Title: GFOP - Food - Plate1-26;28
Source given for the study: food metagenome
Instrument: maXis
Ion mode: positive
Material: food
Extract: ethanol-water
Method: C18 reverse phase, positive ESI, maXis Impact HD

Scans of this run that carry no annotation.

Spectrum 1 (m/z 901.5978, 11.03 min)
moz:417.2405, h:4
moz:538.2560, h:4
moz:565.2438, h:4
moz:591.3694, h:4
moz:625.2730, h:10
moz:626.2730, h:3
moz:649.4088, h:4
moz:766.4969, h:3
moz:879.1029, h:4
moz:885.5574, h:3
moz:897.7273, h:4
moz:899.1189, h:3
moz:899.6189, h:5
moz:901.5975, h:100

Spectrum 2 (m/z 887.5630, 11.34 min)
moz:531.2350, h:8
moz:549.2516, h:5
moz:559.2357, h:8
moz:591.2610, h:100
moz:592.2639, h:47
moz:593.2672, h:11
moz:595.4688, h:7
moz:608.2640, h:15
moz:609.2691, h:57
moz:610.2735, h:19
moz:869.5657, h:14
moz:870.5591, h:11
moz:887.5656, h:31

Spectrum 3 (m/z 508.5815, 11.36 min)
moz:506.5662, h:6
moz:508.5808, h:100

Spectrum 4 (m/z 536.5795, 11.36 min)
moz:264.2675, h:12
moz:281.2915, h:3
moz:282.2771, h:24
moz:284.2967, h:7
moz:299.3081, h:7
moz:534.5751, h:4
moz:536.5768, h:100

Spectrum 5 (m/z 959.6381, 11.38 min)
moz:87.0425, h:3
moz:157.1239, h:3
moz:258.1643, h:3
moz:533.3326, h:3
moz:707.4485, h:3
moz:765.4924, h:3
moz:766.4985, h:3
moz:824.5349, h:4
moz:881.5893, h:3
moz:957.6871, h:3
moz:959.6382, h:100

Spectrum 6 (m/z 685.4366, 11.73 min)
moz:671.1150, h:1
moz:685.4380, h:100

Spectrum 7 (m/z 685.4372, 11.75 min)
moz:685.2477, h:1
moz:685.4360, h:100

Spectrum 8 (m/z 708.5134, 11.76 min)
moz:439.2019, h:13
moz:495.2670, h:71
moz:496.2703, h:22
moz:497.2745, h:6
moz:551.3284, h:100
moz:552.3313, h:27
moz:553.3359, h:6
moz:607.3922, h:90
moz:608.3929, h:46
moz:609.4009, h:6
moz:663.4554, h:77
moz:664.4562, h:42
moz:665.4603, h:10

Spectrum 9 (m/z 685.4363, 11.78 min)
moz:685.4358, h:100

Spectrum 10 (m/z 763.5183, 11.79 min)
moz:101.0714, h:76
moz:184.0733, h:100
moz:185.0785, h:10
moz:760.5869, h:10
moz:761.5886, h:6

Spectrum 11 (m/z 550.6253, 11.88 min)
moz:547.5969, h:11
moz:548.5867, h:10
moz:550.6277, h:100

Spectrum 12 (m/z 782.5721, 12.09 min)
moz:146.9815, h:56
moz:184.0743, h:100
moz:577.5191, h:21
moz:578.5222, h:8
moz:599.5018, h:33
moz:600.5085, h:16
moz:601.5010, h:5
moz:723.4930, h:29
moz:724.4940, h:14
moz:782.5715, h:59

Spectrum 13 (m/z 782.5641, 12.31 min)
moz:146.9812, h:35
moz:164.9906, h:5
moz:184.0739, h:100
moz:187.0361, h:8
moz:577.5205, h:18
moz:578.5273, h:11
moz:599.5006, h:34
moz:600.5094, h:13
moz:723.4907, h:43
moz:724.4982, h:17
moz:725.5010, h:7
moz:780.5353, h:5
moz:782.5619, h:55

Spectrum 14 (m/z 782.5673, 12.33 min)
moz:86.1000, h:4
moz:146.9813, h:47
moz:184.0730, h:100
moz:265.2544, h:5
moz:577.5165, h:11
moz:578.5294, h:6
moz:599.5029, h:36
moz:600.5084, h:10
moz:601.5004, h:5
moz:723.4963, h:40
moz:724.4998, h:20
moz:782.5638, h:59

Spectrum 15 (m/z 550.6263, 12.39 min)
moz:547.5709, h:4
moz:547.6064, h:7
moz:548.6005, h:11
moz:550.6303, h:100

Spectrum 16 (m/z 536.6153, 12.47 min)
moz:534.5488, h:14
moz:534.5981, h:6
moz:536.6126, h:100

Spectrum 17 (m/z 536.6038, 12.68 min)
moz:256.2653, h:71
moz:282.2800, h:24
moz:284.2943, h:100
moz:534.5566, h:20
moz:534.6070, h:19

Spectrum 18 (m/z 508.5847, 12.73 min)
moz:256.2609, h:2
moz:506.5656, h:3
moz:508.5824, h:100

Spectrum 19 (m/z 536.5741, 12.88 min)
moz:256.2649, h:100
moz:282.2806, h:33
moz:284.2958, h:84
moz:285.3001, h:29
moz:534.6072, h:36
